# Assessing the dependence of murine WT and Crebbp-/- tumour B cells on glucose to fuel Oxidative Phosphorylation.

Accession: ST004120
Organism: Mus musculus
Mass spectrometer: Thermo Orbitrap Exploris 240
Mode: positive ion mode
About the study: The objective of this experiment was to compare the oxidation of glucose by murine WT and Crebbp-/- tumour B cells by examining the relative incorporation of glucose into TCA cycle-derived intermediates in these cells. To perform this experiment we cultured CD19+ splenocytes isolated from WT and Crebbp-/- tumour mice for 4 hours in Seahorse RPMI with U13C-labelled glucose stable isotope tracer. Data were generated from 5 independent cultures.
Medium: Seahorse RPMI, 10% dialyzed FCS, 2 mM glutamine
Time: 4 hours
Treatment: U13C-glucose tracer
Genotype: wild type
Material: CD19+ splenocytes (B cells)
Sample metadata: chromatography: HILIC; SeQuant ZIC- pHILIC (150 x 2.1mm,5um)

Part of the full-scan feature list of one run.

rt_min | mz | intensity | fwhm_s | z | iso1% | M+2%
7.77 | 281.150 | 4.8e4 | 47 | - | - | -
7.79 | 191.040 | 4.4e5 | 7 | - | - | -
7.79 | 380.146 | 3.9e5 | 8 | 1 | 21 | -
7.79 | 147.071 | 1.1e5 | 10 | - | - | -
7.79 | 591.234 | 1.0e5 | 7 | - | - | -
7.79 | 210.072 | 9.7e4 | 7 | - | - | -
7.79 | 856.041 | 9.5e4 | 4 | - | - | -
7.79 | 427.154 | 9.5e4 | 17 | - | - | -
7.79 | 505.161 | 8.1e4 | 5 | - | - | -
7.79 | 855.741 | 6.5e4 | 16 | - | - | -
7.79 | 420.638 | 5.1e4 | 7 | - | - | -
7.79 | 399.120 | 5.1e4 | 8 | - | - | -
7.80 | 402.128 | 3.2e5 | 9 | 1 | 15 | -
7.80 | 185.032 | 2.5e5 | 8 | - | - | -
7.80 | 315.128 | 2.4e5 | 6 | - | - | -
7.80 | 226.050 | 1.4e5 | 9 | - | - | -
7.80 | 293.146 | 1.2e5 | 7 | - | - | -
7.80 | 331.093 | 9.3e4 | 7 | - | - | -
7.80 | 550.709 | 7.6e4 | 17 | - | - | -
7.80 | 423.646 | 7.4e4 | 8 | - | - | -
7.80 | 396.111 | 6.4e4 | 12 | - | - | -
7.80 | 152.093 | 6.2e4 | 8 | - | - | -
7.80 | 627.116 | 6.1e4 | 19 | - | - | -
7.80 | 613.216 | 6.1e4 | 11 | - | - | -
7.80 | 529.287 | 5.1e4 | 7 | - | - | -
7.80 | 304.103 | 4.9e4 | 9 | - | - | -
7.82 | 656.253 | 4.0e5 | 19 | - | - | -
7.82 | 225.054 | 1.5e5 | 9 | - | - | -
7.82 | 213.101 | 1.4e5 | 9 | - | - | -
7.82 | 171.076 | 1.1e5 | 8 | - | - | -
7.82 | 856.141 | 8.7e4 | 10 | - | - | -
7.82 | 337.110 | 7.9e4 | 7 | - | - | -
7.82 | 658.249 | 6.9e4 | 20 | - | - | -
7.82 | 434.039 | 5.9e4 | 36 | - | - | -
7.82 | 264.159 | 4.7e4 | 21 | - | - | -
7.84 | 101.071 | 5.1e5 | 10 | - | - | -
7.84 | 148.074 | 3.5e5 | 10 | - | - | -
7.84 | 461.139 | 2.0e5 | 23 | - | - | -
7.84 | 152.032 | 1.4e5 | 9 | - | - | -
7.84 | 151.048 | 1.4e5 | 8 | - | - | -
7.84 | 542.180 | 6.2e4 | 7 | - | - | -
7.84 | 226.994 | 5.6e4 | 60 | - | - | -
7.85 | 148.060 | 2.7e5 | 4 | - | - | -
7.85 | 223.144 | 1.9e5 | 190 | - | - | -
7.85 | 367.165 | 1.2e5 | 30 | - | - | -
7.85 | 133.079 | 6.2e4 | 21 | - | - | -
7.85 | 340.154 | 5.7e4 | 10 | - | - | -
7.85 | 147.100 | 4.6e4 | 9 | - | - | -
7.87 | 175.123 | 4.8e5 | 163 | - | - | -
7.87 | 855.841 | 1.0e5 | 8 | - | - | -
7.87 | 528.165 | 5.8e4 | 7 | - | - | -
7.87 | 301.112 | 4.9e4 | 7 | - | - | -
7.88 | 147.092 | 2.2e5 | 7 | - | - | -
7.88 | 146.092 | 9.0e4 | 8 | - | - | -
7.88 | 317.077 | 6.3e4 | 8 | - | - | -
7.88 | 366.131 | 6.2e4 | 9 | - | - | -
7.88 | 502.728 | 6.2e4 | 19 | - | - | -
7.90 | 177.025 | 3.8e5 | 8 | - | - | -
7.90 | 213.185 | 5.1e4 | 31 | - | - | -
7.90 | 261.144 | 4.9e4 | 16 | - | - | -
7.90 | 226.994 | 4.5e4 | 10 | - | - | -
7.91 | 155.043 | 5.1e5 | 8 | - | - | -
7.91 | 353.087 | 4.6e5 | 10 | 1 | 20 | -
7.91 | 344.149 | 2.8e5 | 9 | 1 | 14 | -
7.91 | 388.113 | 2.3e5 | 8 | - | - | -
7.91 | 87.055 | 2.0e5 | 9 | - | - | -
7.91 | 370.052 | 1.9e5 | 15 | - | - | -
7.91 | 116.034 | 8.2e4 | 8 | - | - | -
7.91 | 375.069 | 6.6e4 | 14 | - | - | -
7.91 | 382.096 | 6.1e4 | 8 | - | - | -
7.91 | 352.084 | 5.2e4 | 8 | - | - | -
7.91 | 303.061 | 5.0e4 | 5 | - | - | -
7.91 | 856.041 | 4.6e4 | 6 | - | - | -
7.93 | 426.048 | 1.2e5 | 11 | - | - | -
7.93 | 581.140 | 9.8e4 | 9 | - | - | -
7.93 | 642.153 | 6.6e4 | 9 | - | - | -
7.93 | 196.057 | 4.8e4 | 8 | - | - | -
7.93 | 183.138 | 4.8e4 | 10 | - | - | -
7.93 | 370.186 | 4.7e4 | 53 | - | - | -
7.93 | 563.172 | 4.5e4 | 10 | - | - | -
7.95 | 194.085 | 1.0e6 | 6 | - | - | -
7.95 | 118.086 | 7.8e5 | 34 | - | - | -
7.95 | 564.175 | 3.4e5 | 9 | 1 | 32 | 10
7.95 | 637.136 | 2.0e5 | 11 | 1 | 28 | -
7.95 | 139.050 | 5.2e4 | 20 | - | - | -
7.95 | 312.326 | 4.5e4 | 41 | - | - | -
7.96 | 388.197 | 7.1e4 | 111 | - | - | -
7.98 | 87.044 | 5.2e5 | 4 | - | - | -
7.98 | 686.099 | 5.2e4 | 11 | - | - | -
7.99 | 184.073 | 5.9e5 | 7 | - | - | -
7.99 | 674.150 | 5.3e4 | 15 | - | - | -
8.01 | 664.117 | 3.8e5 | 12 | 1 | 25 | 19
8.01 | 388.342 | 4.9e4 | 106 | - | - | -
8.02 | 147.092 | 3.1e5 | 171 | - | - | -
8.02 | 669.134 | 2.7e5 | 13 | 1 | 20 | -
8.02 | 374.037 | 6.5e4 | 16 | - | - | -
8.02 | 239.201 | 4.7e4 | 36 | - | - | -
8.04 | 352.055 | 2.5e5 | 12 | - | - | -
8.04 | 346.038 | 8.7e4 | 6 | - | - | -
8.04 | 105.068 | 6.3e4 | 10 | - | - | -
8.04 | 752.250 | 5.7e4 | 10 | - | - | -
8.04 | 332.562 | 5.3e4 | 10 | - | - | -
8.04 | 541.149 | 4.7e4 | 20 | - | - | -
8.04 | 409.601 | 4.7e4 | 6 | - | - | -
8.05 | 486.281 | 1.6e5 | 11 | 1 | 26 | -
8.05 | 301.143 | 1.1e5 | 9 | - | - | -
8.05 | 212.138 | 8.7e4 | 16 | - | - | -
8.05 | 177.033 | 6.9e4 | 10 | - | - | -
8.05 | 182.084 | 5.8e4 | 34 | - | - | -
8.05 | 323.102 | 5.0e4 | 10 | - | - | -
8.05 | 72.081 | 4.7e4 | 15 | - | - | -
8.05 | 76.021 | 4.6e4 | 8 | - | - | -
8.07 | 615.175 | 1.9e5 | 8 | 1 | 29 | -
8.07 | 306.075 | 1.5e5 | 13 | - | - | -
8.07 | 637.157 | 1.5e5 | 7 | 1 | 25 | -
8.07 | 659.139 | 5.8e4 | 7 | - | - | -
8.07 | 82.053 | 5.3e4 | 61 | - | - | -
8.07 | 216.159 | 5.0e4 | 32 | - | - | -
8.07 | 97.040 | 4.9e4 | 285 | - | - | -
8.07 | 185.117 | 4.9e4 | 50 | - | - | -
8.07 | 239.149 | 4.4e4 | 181 | - | - | -
8.08 | 541.161 | 6.4e5 | 12 | 1 | 17 | 9
8.08 | 212.103 | 4.3e5 | 7 | - | - | -
8.08 | 313.108 | 2.9e5 | 10 | - | - | -
8.08 | 346.047 | 1.5e5 | 14 | - | - | -
8.08 | 309.089 | 1.1e5 | 10 | - | - | -
8.08 | 563.143 | 1.0e5 | 12 | - | - | -
8.08 | 104.073 | 9.5e4 | 11 | - | - | -
8.08 | 386.068 | 6.1e4 | 15 | - | - | -
8.08 | 181.122 | 6.0e4 | 21 | - | - | -
8.08 | 179.048 | 5.5e4 | 9 | - | - | -
8.08 | 335.090 | 5.4e4 | 12 | - | - | -
8.08 | 233.059 | 5.3e4 | 6 | - | - | -
8.08 | 515.073 | 4.4e4 | 9 | - | - | -
8.10 | 345.084 | 8.2e4 | 11 | - | - | -
8.10 | 249.016 | 6.4e4 | 7 | - | - | -
8.10 | 290.087 | 4.9e4 | 7 | - | - | -
8.12 | 151.070 | 1.2e5 | 5 | - | - | -
8.12 | 493.091 | 1.1e5 | 10 | - | - | -
8.12 | 360.181 | 4.4e4 | 81 | - | - | -
8.13 | 212.088 | 5.6e5 | 7 | - | - | -
8.13 | 361.183 | 6.1e4 | 6 | - | - | -
8.15 | 186.124 | 4.6e5 | 28 | - | - | -
8.15 | 212.138 | 1.1e5 | 8 | - | - | -
8.15 | 355.043 | 8.3e4 | 13 | - | - | -
8.15 | 416.028 | 7.5e4 | 13 | - | - | -
8.15 | 132.056 | 6.3e4 | 4 | - | - | -
8.15 | 477.114 | 5.6e4 | 12 | - | - | -
8.15 | 283.227 | 5.2e4 | 41 | - | - | -
8.15 | 80.037 | 4.7e4 | 56 | - | - | -
8.15 | 136.087 | 4.4e4 | 12 | - | - | -
8.16 | 178.123 | 1.9e5 | 87 | - | - | -
8.16 | 151.071 | 1.8e5 | 8 | - | - | -
8.16 | 381.130 | 1.4e5 | 10 | - | - | -
8.16 | 530.271 | 1.2e5 | 8 | - | - | -
8.16 | 212.052 | 9.7e4 | 16 | - | - | -
8.16 | 148.055 | 8.8e4 | 8 | - | - | -
8.16 | 397.095 | 7.8e4 | 20 | - | - | -
8.16 | 587.249 | 7.2e4 | 45 | - | - | -
8.16 | 148.067 | 6.2e4 | 8 | - | - | -
8.16 | 302.139 | 5.9e4 | 39 | - | - | -
8.18 | 148.056 | 1.9e5 | 10 | - | - | -
8.18 | 361.060 | 1.3e5 | 10 | - | - | -
8.18 | 502.096 | 9.1e4 | 7 | - | - | -
8.18 | 212.077 | 7.6e4 | 11 | - | - | -
8.18 | 856.042 | 6.7e4 | 14 | - | - | -
8.18 | 394.190 | 6.7e4 | 25 | - | - | -
8.18 | 315.123 | 6.1e4 | 12 | - | - | -
8.18 | 265.118 | 5.0e4 | 50 | - | - | -
8.18 | 381.118 | 4.8e4 | 12 | - | - | -
8.18 | 230.175 | 4.6e4 | 86 | - | - | -
8.19 | 192.024 | 6.1e5 | 7 | - | - | -
8.19 | 76.039 | 2.6e5 | 9 | - | - | -
8.19 | 480.114 | 2.6e5 | 7 | 1 | 19 | -
8.19 | 170.042 | 2.4e5 | 8 | - | - | -
8.19 | 251.054 | 1.1e5 | 18 | - | - | -
8.19 | 317.096 | 9.1e4 | 9 | - | - | -
8.19 | 290.072 | 8.2e4 | 14 | - | - | -
8.19 | 216.066 | 7.9e4 | 57 | - | - | -
8.19 | 304.595 | 6.8e4 | 14 | - | - | -
8.19 | 400.104 | 5.8e4 | 6 | - | - | -
8.19 | 211.057 | 5.4e4 | 14 | - | - | -
8.19 | 424.139 | 5.4e4 | 10 | - | - | -
8.19 | 232.112 | 5.0e4 | 49 | - | - | -
8.19 | 237.076 | 4.6e4 | 12 | - | - | -
8.21 | 106.050 | 5.8e5 | 10 | 1 | 14 | 8
8.21 | 333.061 | 2.9e5 | 10 | 1 | 16 | -
8.21 | 317.083 | 2.8e5 | 9 | - | - | -
8.21 | 339.078 | 1.8e5 | 10 | 1 | 33 | -
8.21 | 226.038 | 1.7e5 | 13 | - | - | -
8.21 | 227.034 | 1.7e5 | 16 | - | - | -
8.21 | 149.058 | 1.4e5 | 10 | - | - | -
8.21 | 295.114 | 1.2e5 | 7 | - | - | -
8.21 | 238.045 | 1.2e5 | 9 | - | - | -
8.21 | 339.065 | 1.2e5 | 11 | - | - | -
8.21 | 212.053 | 1.1e5 | 13 | - | - | -
8.21 | 123.055 | 1.0e5 | 28 | - | - | -
8.21 | 196.080 | 8.1e4 | 32 | - | - | -
8.21 | 131.034 | 8.0e4 | 6 | - | - | -
8.21 | 227.103 | 5.5e4 | 10 | - | - | -
